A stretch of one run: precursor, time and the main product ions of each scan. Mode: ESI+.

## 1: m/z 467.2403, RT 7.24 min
467.240: 100 | 465.304: 15 | 464.391: 3 | 464.306: 43 | 463.306: 3 | 409.202: 2 | 378.196: 3 | 357.226: 4 | 339.218: 2 | 338.165: 3 | 337.169: 2 | 321.202: 2 | 298.991: 2 | 295.709: 2 | 279.041: 2 | 218.073: 3 | 197.078: 2 | 184.109: 3 | 182.075: 2 | 166.944: 2 | 141.054: 2 | 100.992: 2

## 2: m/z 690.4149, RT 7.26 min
690.414: 100 | 688.425: 3 | 687.920: 4 | 687.416: 4 | 641.862: 3 | 641.368: 3 | 485.280: 4 | 392.276: 9 | 380.221: 3 | 345.235: 3 | 305.247: 3 | 261.224: 5 | 221.136: 6 | 180.101: 3 | 177.110: 4 | 155.104: 3 | 147.082: 5 | 144.075: 4 | 135.081: 4 | 131.069: 4 | 124.085: 3 | 102.066: 3

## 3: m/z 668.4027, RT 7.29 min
668.400: 100 | 665.382: 5 | 622.027: 6 | 619.838: 5 | 602.349: 7 | 529.301: 5 | 421.280: 5 | 363.258: 5 | 345.235: 5 | 344.220: 9 | 343.218: 11 | 315.715: 5 | 292.230: 5 | 271.149: 5 | 226.245: 6 | 208.889: 6 | 188.103: 5 | 184.098: 5 | 168.105: 5 | 158.081: 9 | 144.076: 7 | 129.101: 7

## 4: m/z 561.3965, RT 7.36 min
561.397: 100 | 558.828: 6 | 558.330: 8 | 379.194: 5 | 342.199: 5 | 321.241: 8 | 314.085: 5 | 299.143: 5 | 263.110: 6 | 255.203: 5 | 243.132: 5 | 242.917: 5 | 229.160: 5 | 216.213: 5 | 210.118: 5 | 185.162: 5 | 161.059: 6 | 147.118: 6 | 133.091: 5 | 107.089: 5 | 95.082: 5 | 84.044: 5

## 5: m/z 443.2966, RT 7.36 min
443.296: 100 | 441.294: 8 | 403.840: 4 | 386.299: 4 | 385.291: 7 | 299.259: 5 | 270.171: 4 | 205.128: 4 | 189.167: 4 | 164.151: 4 | 163.146: 4 | 161.129: 3 | 159.118: 7 | 149.137: 6 | 147.116: 5 | 142.950: 3 | 135.114: 4 | 133.100: 5 | 131.087: 4 | 119.085: 6 | 105.071: 5 | 95.084: 8

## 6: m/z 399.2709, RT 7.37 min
399.271: 100 | 392.667: 5 | 343.226: 4 | 339.236: 5 | 311.199: 5 | 309.029: 5 | 296.290: 11 | 283.894: 4 | 253.899: 5 | 224.871: 5 | 213.160: 4 | 185.956: 5 | 172.087: 5 | 167.011: 4 | 163.026: 5 | 139.059: 5 | 137.132: 5 | 125.029: 5 | 113.104: 4 | 106.063: 5 | 95.086: 6 | 74.939: 5

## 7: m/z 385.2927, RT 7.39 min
385.291: 100 | 363.224: 2 | 354.229: 2 | 260.912: 3 | 236.177: 2 | 214.116: 2 | 211.142: 2 | 202.121: 4 | 185.812: 2 | 183.152: 2 | 183.029: 2 | 170.080: 3 | 166.050: 6 | 165.128: 2 | 162.059: 3 | 157.848: 2 | 147.866: 3 | 120.968: 2 | 120.080: 2 | 105.068: 2 | 84.080: 3 | 51.041: 3

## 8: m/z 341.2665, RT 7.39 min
341.265: 100 | 339.238: 7 | 339.189: 7 | 319.125: 6 | 296.301: 15 | 277.056: 6 | 267.055: 8 | 227.068: 7 | 224.041: 7 | 203.103: 6 | 195.120: 6 | 187.986: 7 | 181.009: 8 | 175.945: 7 | 165.146: 7 | 163.076: 6 | 151.057: 6 | 150.059: 13 | 144.862: 6 | 137.127: 6 | 109.098: 6 | 106.083: 7

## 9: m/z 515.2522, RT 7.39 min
515.254: 100 | 513.241: 7 | 490.294: 6 | 417.681: 6 | 373.229: 6 | 350.267: 6 | 346.016: 6 | 340.275: 6 | 339.762: 6 | 331.226: 19 | 301.147: 10 | 277.099: 6 | 256.911: 6 | 197.077: 10 | 184.063: 6 | 165.089: 8 | 151.079: 7 | 149.029: 6 | 145.109: 6 | 139.130: 8 | 125.096: 6 | 122.064: 7

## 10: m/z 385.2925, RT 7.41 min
385.291: 100 | 383.447: 6 | 383.312: 6 | 373.229: 9 | 366.242: 7 | 324.323: 9 | 317.165: 6 | 185.138: 6 | 177.075: 7 | 173.140: 7 | 172.085: 7 | 171.118: 6 | 163.149: 6 | 159.125: 6 | 150.118: 6 | 148.043: 6 | 146.099: 10 | 136.932: 7 | 129.139: 8 | 129.083: 7 | 110.103: 8 | 84.961: 10

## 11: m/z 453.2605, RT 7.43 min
453.260: 100 | 451.321: 6 | 425.666: 5 | 418.474: 6 | 355.218: 6 | 309.124: 5 | 301.168: 6 | 298.085: 6 | 288.930: 7 | 275.028: 5 | 207.032: 5 | 197.128: 5 | 194.904: 6 | 164.015: 6 | 150.057: 5 | 146.107: 7 | 144.036: 6 | 132.992: 5 | 105.070: 6 | 93.065: 5 | 86.095: 5 | 84.079: 6

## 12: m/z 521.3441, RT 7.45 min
521.345: 100 | 519.366: 4 | 469.553: 4 | 439.212: 4 | 421.237: 6 | 381.194: 6 | 375.245: 4 | 343.267: 4 | 331.213: 4 | 273.019: 4 | 272.017: 5 | 271.014: 16 | 270.024: 7 | 269.064: 4 | 269.020: 19 | 243.121: 5 | 190.099: 10 | 169.059: 7 | 152.030: 4 | 133.084: 4 | 127.036: 5 | 120.078: 4

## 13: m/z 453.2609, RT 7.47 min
453.259: 100 | 411.271: 31 | 391.176: 13 | 359.249: 14 | 355.150: 14 | 354.267: 13 | 341.237: 20 | 337.214: 15 | 281.961: 14 | 279.148: 15 | 272.102: 15 | 268.871: 15 | 242.085: 15 | 239.863: 14 | 236.131: 14 | 213.047: 14 | 195.101: 14 | 191.108: 22 | 174.044: 13 | 165.055: 14 | 152.056: 14 | 116.094: 15

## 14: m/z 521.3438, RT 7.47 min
521.344: 100 | 519.831: 4 | 519.365: 7 | 518.377: 4 | 455.114: 4 | 450.170: 4 | 408.269: 4 | 405.249: 4 | 394.395: 4 | 382.877: 4 | 346.079: 4 | 329.194: 4 | 315.228: 5 | 272.019: 5 | 270.167: 4 | 270.025: 4 | 269.019: 6 | 259.117: 4 | 247.091: 4 | 242.135: 4 | 223.146: 4 | 171.081: 5

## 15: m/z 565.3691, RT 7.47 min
565.371: 100 | 563.355: 6 | 563.101: 3 | 562.356: 3 | 507.298: 3 | 483.784: 3 | 466.251: 3 | 465.252: 3 | 441.239: 3 | 433.213: 3 | 391.164: 3 | 341.226: 3 | 333.300: 3 | 272.125: 3 | 271.159: 6 | 259.085: 3 | 222.899: 3 | 214.113: 3 | 188.003: 3 | 154.045: 3 | 132.045: 3 | 106.032: 3

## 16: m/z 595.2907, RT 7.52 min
595.290: 100 | 592.376: 6 | 591.983: 4 | 565.236: 6 | 564.269: 5 | 563.269: 12 | 546.842: 5 | 539.249: 6 | 537.245: 5 | 536.281: 5 | 480.305: 4 | 451.228: 7 | 428.999: 5 | 361.865: 4 | 328.224: 5 | 323.275: 4 | 322.272: 6 | 319.861: 5 | 297.234: 6 | 295.116: 5 | 199.064: 4 | 177.168: 4

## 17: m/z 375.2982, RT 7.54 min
375.297: 100 | 373.214: 7 | 356.286: 9 | 347.167: 9 | 332.854: 7 | 313.201: 9 | 309.171: 7 | 291.159: 11 | 249.145: 7 | 248.117: 9 | 237.143: 8 | 222.004: 7 | 216.108: 7 | 214.093: 8 | 161.059: 7 | 159.100: 9 | 155.091: 7 | 143.085: 11 | 135.020: 8 | 119.017: 13 | 115.051: 7 | 113.062: 8

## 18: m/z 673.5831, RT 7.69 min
671.393: 6 | 651.690: 3 | 622.251: 3 | 586.853: 3 | 575.347: 4 | 494.260: 4 | 425.014: 4 | 398.260: 7 | 376.280: 18 | 369.279: 4 | 350.144: 4 | 349.291: 39 | 349.010: 4 | 348.286: 100 | 303.244: 3 | 285.195: 3 | 265.330: 4 | 262.118: 3 | 127.042: 3 | 104.054: 4 | 90.065: 5 | 87.042: 3

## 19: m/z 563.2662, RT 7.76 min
563.266: 100 | 506.605: 5 | 505.256: 4 | 504.256: 6 | 501.223: 4 | 489.239: 4 | 390.162: 4 | 369.250: 4 | 347.234: 5 | 307.221: 5 | 305.216: 7 | 285.138: 4 | 273.168: 6 | 271.152: 4 | 260.935: 4 | 242.918: 4 | 219.163: 4 | 210.127: 4 | 175.042: 5 | 147.028: 5 | 118.939: 4 | 91.009: 5

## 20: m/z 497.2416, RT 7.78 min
497.242: 100 | 495.383: 5 | 495.320: 5 | 494.549: 4 | 453.268: 7 | 438.796: 4 | 327.231: 5 | 302.885: 4 | 273.176: 6 | 273.149: 4 | 263.094: 5 | 205.098: 5 | 188.070: 7 | 177.163: 4 | 168.108: 4 | 159.092: 4 | 158.964: 4 | 150.040: 4 | 145.970: 4 | 119.050: 4 | 85.098: 4 | 84.871: 4

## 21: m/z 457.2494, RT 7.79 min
398.268: 10 | 307.267: 8 | 266.134: 8 | 256.234: 9 | 243.132: 8 | 233.192: 10 | 227.063: 42 | 226.071: 11 | 225.067: 100 | 190.099: 24 | 189.091: 15 | 173.137: 8 | 171.041: 9 | 169.042: 12 | 169.008: 8 | 162.110: 8 | 154.952: 9 | 147.079: 10 | 123.119: 8 | 121.104: 8 | 100.036: 8 | 95.088: 9

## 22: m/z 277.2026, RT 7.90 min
275.263: 17 | 226.088: 10 | 222.110: 9 | 209.117: 9 | 208.091: 10 | 187.956: 10 | 182.078: 11 | 164.093: 13 | 156.080: 10 | 155.081: 15 | 149.015: 100 | 147.109: 11 | 128.112: 10 | 125.059: 9 | 123.082: 10 | 121.023: 9 | 117.072: 10 | 115.048: 11 | 113.055: 9 | 107.082: 12 | 106.071: 11 | 97.097: 9

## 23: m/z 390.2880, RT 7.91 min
390.287: 100 | 351.239: 10 | 326.231: 7 | 317.203: 7 | 307.141: 10 | 304.249: 8 | 270.075: 7 | 227.176: 12 | 223.241: 7 | 204.133: 8 | 201.173: 8 | 193.113: 7 | 187.992: 7 | 187.108: 7 | 173.133: 7 | 154.941: 7 | 136.071: 7 | 134.101: 8 | 133.028: 7 | 101.056: 7 | 95.083: 9 | 93.070: 10

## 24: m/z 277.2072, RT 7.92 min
275.225: 14 | 257.029: 9 | 255.129: 10 | 233.129: 12 | 219.053: 11 | 204.139: 10 | 200.928: 13 | 179.084: 11 | 178.133: 12 | 174.057: 10 | 161.100: 9 | 155.083: 11 | 150.024: 10 | 149.020: 100 | 146.996: 12 | 129.077: 14 | 121.024: 13 | 117.068: 11 | 115.149: 14 | 105.068: 12 | 97.990: 13 | 84.078: 10

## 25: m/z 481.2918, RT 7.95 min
481.289: 100 | 479.348: 8 | 479.246: 10 | 479.086: 7 | 478.258: 11 | 424.215: 6 | 412.828: 9 | 412.273: 9 | 312.203: 7 | 292.197: 8 | 281.117: 6 | 245.048: 7 | 230.221: 7 | 225.077: 8 | 216.087: 8 | 163.154: 6 | 155.120: 8 | 135.116: 8 | 135.075: 7 | 123.118: 7 | 122.106: 8 | 116.051: 8

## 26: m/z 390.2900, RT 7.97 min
390.287: 100 | 388.271: 9 | 372.106: 10 | 350.242: 10 | 345.126: 9 | 327.145: 10 | 307.127: 10 | 289.212: 10 | 269.258: 9 | 244.910: 10 | 217.183: 10 | 209.035: 13 | 201.101: 11 | 172.113: 10 | 167.029: 9 | 156.050: 10 | 154.077: 16 | 149.023: 16 | 133.063: 10 | 123.973: 11 | 123.115: 12 | 81.071: 13

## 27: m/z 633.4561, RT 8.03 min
633.451: 100 | 495.410: 10 | 407.133: 6 | 405.130: 6 | 400.295: 6 | 392.151: 6 | 377.169: 6 | 354.278: 10 | 351.252: 11 | 335.059: 6 | 329.060: 6 | 301.140: 8 | 285.004: 6 | 277.188: 6 | 247.238: 6 | 233.229: 6 | 188.098: 8 | 181.156: 6 | 180.902: 7 | 156.020: 6 | 133.109: 7 | 124.887: 8

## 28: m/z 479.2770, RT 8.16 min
479.276: 100 | 477.371: 10 | 464.270: 6 | 447.799: 7 | 413.176: 6 | 395.240: 7 | 386.242: 6 | 378.298: 9 | 349.271: 6 | 344.236: 7 | 343.219: 7 | 335.288: 6 | 334.241: 7 | 329.905: 6 | 310.163: 6 | 303.235: 8 | 284.209: 7 | 279.231: 7 | 265.120: 7 | 227.026: 6 | 135.117: 7 | 95.084: 7

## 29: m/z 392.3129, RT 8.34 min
392.312: 100 | 369.284: 8 | 365.238: 8 | 336.965: 8 | 325.252: 9 | 307.194: 10 | 307.124: 8 | 305.114: 8 | 302.211: 8 | 279.234: 14 | 233.047: 9 | 209.013: 8 | 172.803: 10 | 154.082: 10 | 150.101: 11 | 149.055: 11 | 148.076: 7 | 136.930: 7 | 136.071: 10 | 131.994: 8 | 123.109: 9 | 91.055: 12

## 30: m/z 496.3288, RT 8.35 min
496.328: 100 | 494.395: 5 | 493.850: 5 | 493.390: 10 | 441.202: 5 | 414.298: 8 | 364.183: 5 | 341.145: 5 | 327.231: 9 | 322.369: 8 | 298.297: 5 | 205.111: 5 | 188.105: 6 | 158.958: 5 | 156.866: 5 | 145.122: 7 | 144.081: 5 | 140.048: 5 | 107.965: 5 | 95.051: 9 | 88.976: 5 | 84.056: 8

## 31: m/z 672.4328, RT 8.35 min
672.431: 100 | 670.429: 6 | 669.398: 6 | 641.404: 5 | 552.319: 6 | 519.700: 7 | 456.999: 6 | 414.291: 6 | 408.229: 5 | 392.309: 7 | 351.287: 6 | 305.124: 5 | 301.189: 6 | 301.143: 11 | 265.110: 5 | 249.110: 6 | 245.926: 5 | 217.123: 6 | 144.074: 6 | 133.063: 5 | 121.104: 5 | 89.060: 6

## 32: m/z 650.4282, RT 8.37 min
650.428: 100 | 648.602: 6 | 648.481: 13 | 647.477: 40 | 644.119: 7 | 612.411: 7 | 404.819: 6 | 373.282: 5 | 351.257: 9 | 348.204: 6 | 330.176: 5 | 327.234: 9 | 321.218: 5 | 301.217: 16 | 283.181: 6 | 238.124: 6 | 177.113: 6 | 166.097: 5 | 144.078: 6 | 133.092: 6 | 132.108: 5 | 109.029: 6

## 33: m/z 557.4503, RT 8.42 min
302.215: 17 | 301.211: 100

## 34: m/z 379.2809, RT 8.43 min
377.122: 27 | 363.220: 29 | 339.197: 26 | 335.324: 29 | 333.278: 28 | 331.296: 29 | 331.265: 67 | 331.217: 100 | 321.203: 31 | 313.204: 42 | 296.207: 35 | 295.195: 26 | 283.204: 29 | 261.156: 30 | 214.999: 32 | 213.091: 27 | 197.125: 30 | 192.188: 34 | 175.152: 29 | 145.101: 30 | 145.044: 28 | 142.933: 25

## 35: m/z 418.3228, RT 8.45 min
418.322: 100 | 398.283: 5 | 371.337: 5 | 331.210: 9 | 327.226: 5 | 325.217: 6 | 321.099: 5 | 299.235: 5 | 256.146: 5 | 241.127: 5 | 229.142: 4 | 180.149: 5 | 177.147: 4 | 174.041: 5 | 163.120: 10 | 154.083: 5 | 146.169: 5 | 146.109: 5 | 141.088: 5 | 136.059: 4 | 135.077: 5 | 111.120: 5

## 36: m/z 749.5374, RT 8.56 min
749.537: 100 | 747.434: 1 | 669.347: 1 | 617.559: 1 | 579.533: 1 | 540.829: 1 | 475.286: 1 | 418.346: 2 | 411.166: 1 | 341.207: 1 | 331.191: 1 | 328.227: 2 | 327.225: 2 | 325.883: 1 | 298.373: 1 | 287.139: 1 | 278.169: 2 | 268.138: 1 | 265.123: 1 | 154.015: 2 | 89.057: 2 | 80.951: 1

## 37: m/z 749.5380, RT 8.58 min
749.535: 100 | 747.511: 6 | 747.425: 4 | 741.099: 3 | 701.320: 3 | 693.559: 3 | 689.550: 3 | 667.229: 3 | 579.527: 6 | 547.283: 3 | 445.291: 3 | 417.215: 3 | 397.254: 3 | 391.327: 4 | 335.139: 3 | 329.175: 3 | 327.226: 3 | 187.080: 4 | 152.816: 3 | 140.067: 3 | 93.069: 4 | 89.059: 4

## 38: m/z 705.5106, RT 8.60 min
705.512: 100 | 690.767: 1 | 639.432: 1 | 588.057: 1 | 577.414: 1 | 552.733: 1 | 512.658: 1 | 437.188: 1 | 427.292: 1 | 423.282: 1 | 419.251: 1 | 381.302: 1 | 377.257: 1 | 351.249: 4 | 345.237: 1 | 285.175: 1 | 239.248: 2 | 237.162: 1 | 209.137: 1 | 186.890: 1 | 174.931: 1 | 127.033: 1

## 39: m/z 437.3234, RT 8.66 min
437.325: 100 | 359.144: 12 | 327.222: 11 | 252.128: 11 | 240.186: 13 | 239.196: 12 | 239.161: 32 | 235.018: 13 | 232.077: 16 | 201.924: 11 | 195.059: 13 | 186.113: 10 | 185.062: 11 | 175.123: 10 | 166.934: 10 | 155.014: 11 | 151.089: 11 | 129.099: 10 | 120.080: 10 | 109.100: 12 | 95.088: 14 | 81.069: 14

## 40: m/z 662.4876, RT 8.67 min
662.492: 100 | 636.339: 4 | 525.585: 6 | 511.799: 4 | 488.742: 5 | 414.806: 4 | 385.240: 5 | 355.038: 4 | 311.287: 4 | 302.228: 4 | 291.241: 4 | 287.142: 4 | 277.056: 4 | 264.990: 4 | 261.149: 9 | 257.070: 4 | 243.120: 4 | 184.077: 6 | 168.046: 4 | 142.952: 4 | 129.071: 5 | 90.975: 5

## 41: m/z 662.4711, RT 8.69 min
662.467: 100 | 553.181: 12 | 511.308: 13 | 463.250: 12 | 403.216: 12 | 390.269: 12 | 375.153: 12 | 363.312: 12 | 352.245: 15 | 346.783: 12 | 327.222: 15 | 302.133: 12 | 291.099: 12 | 262.243: 13 | 245.088: 12 | 243.125: 12 | 175.129: 14 | 153.097: 15 | 144.072: 13 | 143.114: 12 | 121.059: 15 | 118.094: 12

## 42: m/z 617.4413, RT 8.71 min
617.442: 100 | 615.859: 3 | 558.005: 7 | 539.996: 7 | 536.431: 2 | 533.337: 2 | 477.975: 4 | 475.984: 5 | 455.969: 2 | 415.956: 2 | 393.959: 2 | 385.247: 2 | 331.941: 4 | 329.944: 2 | 295.159: 2 | 291.944: 2 | 232.998: 2 | 199.920: 2 | 197.094: 2 | 170.872: 2 | 144.058: 2 | 129.907: 2

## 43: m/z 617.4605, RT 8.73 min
617.458: 100 | 558.017: 5 | 540.011: 25 | 477.988: 6 | 455.984: 6 | 415.976: 6 | 413.979: 5 | 371.167: 4 | 353.941: 5 | 351.969: 6 | 333.958: 4 | 332.256: 4 | 331.950: 4 | 317.349: 5 | 317.275: 4 | 310.937: 4 | 290.929: 6 | 274.932: 5 | 269.938: 5 | 241.990: 4 | 240.918: 4 | 204.085: 4

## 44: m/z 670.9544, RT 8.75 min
670.951: 100 | 669.127: 13 | 669.034: 12 | 619.439: 11 | 608.857: 13 | 409.757: 13 | 407.202: 11 | 406.215: 11 | 358.862: 11 | 321.129: 12 | 312.295: 15 | 283.211: 11 | 255.070: 11 | 244.224: 11 | 195.143: 11 | 184.984: 11 | 167.091: 10 | 144.076: 12 | 127.154: 14 | 117.089: 15 | 80.052: 13 | 78.970: 12

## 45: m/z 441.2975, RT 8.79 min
441.300: 100 | 439.515: 29 | 438.500: 44 | 355.317: 32 | 344.181: 29 | 328.289: 29 | 327.294: 33 | 301.115: 40 | 283.094: 32 | 279.101: 29 | 254.159: 29 | 243.140: 75 | 241.078: 31 | 221.170: 31 | 221.072: 37 | 207.104: 32 | 177.166: 32 | 167.994: 31 | 163.117: 30 | 147.997: 29 | 84.080: 39 | 81.069: 28

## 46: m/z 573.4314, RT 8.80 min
573.434: 100 | 571.551: 12 | 571.154: 8 | 570.529: 10 | 491.145: 8 | 464.291: 8 | 426.265: 8 | 343.182: 10 | 330.917: 9 | 317.250: 9 | 317.066: 8 | 301.208: 10 | 265.135: 8 | 265.114: 15 | 240.270: 8 | 197.083: 8 | 184.889: 8 | 173.098: 8 | 148.120: 9 | 117.039: 10 | 86.097: 10 | 81.072: 8

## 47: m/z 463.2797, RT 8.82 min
460.256: 8 | 460.167: 8 | 425.285: 10 | 403.269: 8 | 400.072: 8 | 374.352: 10 | 339.162: 8 | 291.209: 11 | 266.117: 12 | 265.116: 100 | 264.011: 8 | 253.165: 9 | 235.139: 9 | 232.125: 9 | 227.161: 8 | 208.135: 8 | 196.996: 11 | 164.927: 9 | 161.130: 9 | 123.115: 11 | 116.049: 9 | 105.036: 12

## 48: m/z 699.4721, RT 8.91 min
699.474: 100 | 697.626: 6 | 697.239: 6 | 695.687: 7 | 652.416: 6 | 560.816: 8 | 518.327: 8 | 471.796: 6 | 464.827: 5 | 440.342: 5 | 437.197: 6 | 417.221: 5 | 415.215: 9 | 385.234: 5 | 355.072: 6 | 345.225: 6 | 315.196: 7 | 255.150: 6 | 233.150: 5 | 205.160: 5 | 184.889: 12 | 141.092: 5

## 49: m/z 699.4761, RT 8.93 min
699.475: 100 | 696.505: 7 | 690.642: 7 | 664.421: 8 | 565.439: 8 | 475.087: 7 | 389.251: 6 | 375.195: 7 | 362.845: 7 | 352.928: 7 | 327.227: 8 | 300.168: 7 | 297.076: 7 | 264.854: 7 | 240.911: 6 | 188.112: 7 | 187.145: 7 | 184.885: 7 | 153.055: 7 | 152.043: 6 | 139.001: 7 | 101.056: 7

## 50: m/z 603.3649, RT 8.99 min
603.365: 100 | 601.350: 2 | 559.380: 1 | 551.958: 1 | 529.356: 2 | 348.116: 1 | 341.384: 1 | 341.171: 1 | 338.196: 1 | 326.154: 2 | 325.139: 2 | 272.104: 1 | 257.076: 2 | 218.126: 1 | 217.117: 1 | 193.060: 2 | 174.149: 1 | 136.082: 1 | 131.073: 1 | 124.053: 1 | 122.075: 1 | 73.029: 1

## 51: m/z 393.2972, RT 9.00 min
393.295: 100 | 349.230: 31 | 322.137: 13 | 303.226: 18 | 289.089: 13 | 263.091: 15 | 239.164: 13 | 228.117: 16 | 228.093: 14 | 221.149: 18 | 217.196: 14 | 197.093: 14 | 175.141: 15 | 166.980: 16 | 163.038: 15 | 149.099: 13 | 149.021: 15 | 134.098: 16 | 127.087: 14 | 109.106: 13 | 96.046: 17 | 96.030: 14

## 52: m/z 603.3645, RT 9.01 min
603.364: 100 | 571.510: 1 | 560.250: 1 | 515.371: 1 | 511.457: 1 | 461.259: 1 | 393.195: 1 | 325.134: 1 | 301.177: 1 | 297.059: 1 | 272.107: 1 | 258.083: 1 | 257.077: 2 | 221.143: 1 | 218.126: 1 | 218.058: 1 | 205.051: 1 | 203.143: 1 | 197.083: 1 | 185.105: 1 | 184.889: 1 | 125.835: 1

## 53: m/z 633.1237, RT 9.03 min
633.122: 100 | 631.415: 4 | 617.505: 3 | 470.297: 3 | 373.080: 3 | 362.014: 4 | 361.007: 5 | 360.014: 3 | 357.053: 9 | 356.055: 4 | 355.058: 7 | 343.994: 3 | 329.227: 15 | 301.047: 6 | 286.994: 6 | 285.998: 8 | 284.995: 5 | 227.029: 5 | 226.055: 6 | 224.059: 6 | 223.054: 8 | 173.094: 3

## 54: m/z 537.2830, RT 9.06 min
537.284: 100 | 497.179: 4 | 495.355: 4 | 492.307: 4 | 462.083: 4 | 410.156: 5 | 401.235: 5 | 368.400: 4 | 365.088: 4 | 329.239: 5 | 317.047: 4 | 311.275: 8 | 283.247: 4 | 274.992: 4 | 256.252: 7 | 180.018: 4 | 175.070: 4 | 175.033: 6 | 158.096: 4 | 136.058: 4 | 132.041: 4 | 80.945: 5

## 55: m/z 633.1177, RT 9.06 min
633.118: 100 | 631.457: 16 | 631.421: 16 | 493.400: 15 | 357.050: 16 | 341.004: 12 | 329.226: 37 | 326.295: 14 | 303.064: 11 | 301.136: 12 | 299.052: 12 | 286.989: 11 | 286.005: 14 | 224.152: 14 | 196.090: 12 | 186.112: 12 | 185.072: 11 | 175.104: 14 | 167.051: 12 | 118.089: 12 | 114.050: 12 | 80.051: 14

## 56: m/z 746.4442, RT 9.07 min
746.441: 100 | 743.389: 8 | 704.379: 12 | 698.651: 7 | 679.469: 8 | 588.486: 11 | 587.472: 14 | 551.275: 8 | 415.263: 8 | 255.972: 7 | 229.773: 7 | 217.025: 7 | 194.989: 15 | 175.106: 14 | 166.080: 11 | 164.099: 7 | 146.088: 7 | 131.081: 9 | 113.055: 8 | 101.090: 8 | 97.069: 7 | 91.050: 9

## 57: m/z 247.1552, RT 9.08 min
226.013: 8 | 191.070: 5 | 189.085: 5 | 178.129: 5 | 178.073: 6 | 165.136: 7 | 165.104: 14 | 165.085: 7 | 161.085: 13 | 160.066: 6 | 149.088: 7 | 148.080: 7 | 136.055: 7 | 135.108: 6 | 125.089: 6 | 124.080: 100 | 119.081: 7 | 114.986: 8 | 107.076: 7 | 107.057: 6 | 97.094: 6 | 79.051: 9

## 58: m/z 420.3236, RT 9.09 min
420.326: 100 | 381.200: 10 | 375.200: 11 | 358.193: 11 | 355.182: 11 | 345.168: 10 | 341.177: 12 | 312.276: 10 | 275.074: 10 | 226.037: 12 | 220.196: 11 | 220.162: 12 | 213.078: 11 | 209.860: 12 | 206.187: 11 | 199.018: 12 | 194.013: 13 | 174.033: 11 | 172.116: 11 | 161.049: 13 | 152.063: 13 | 146.973: 10

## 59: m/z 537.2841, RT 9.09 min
537.292: 100 | 535.296: 30 | 515.329: 13 | 493.344: 13 | 446.235: 13 | 446.176: 14 | 387.047: 13 | 384.272: 13 | 343.210: 18 | 297.230: 12 | 287.162: 13 | 266.105: 12 | 256.253: 26 | 201.084: 14 | 194.112: 13 | 184.878: 21 | 183.060: 13 | 156.073: 15 | 148.125: 14 | 148.082: 13 | 117.080: 14 | 85.096: 13

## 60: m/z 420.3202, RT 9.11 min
420.319: 100 | 418.276: 9 | 417.910: 10 | 408.170: 7 | 380.231: 7 | 373.278: 8 | 373.224: 8 | 332.411: 7 | 331.267: 7 | 321.124: 11 | 299.044: 7 | 289.107: 7 | 280.895: 8 | 249.123: 7 | 240.905: 7 | 221.042: 7 | 220.153: 13 | 179.169: 10 | 162.900: 8 | 150.022: 7 | 145.026: 9 | 82.935: 7

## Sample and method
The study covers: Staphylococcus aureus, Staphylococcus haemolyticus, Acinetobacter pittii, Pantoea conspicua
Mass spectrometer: maXis
Method: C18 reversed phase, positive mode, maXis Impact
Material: bacterial isolate extract
Extract: 50% methanol
Data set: Metabolome vs Metagenome Project
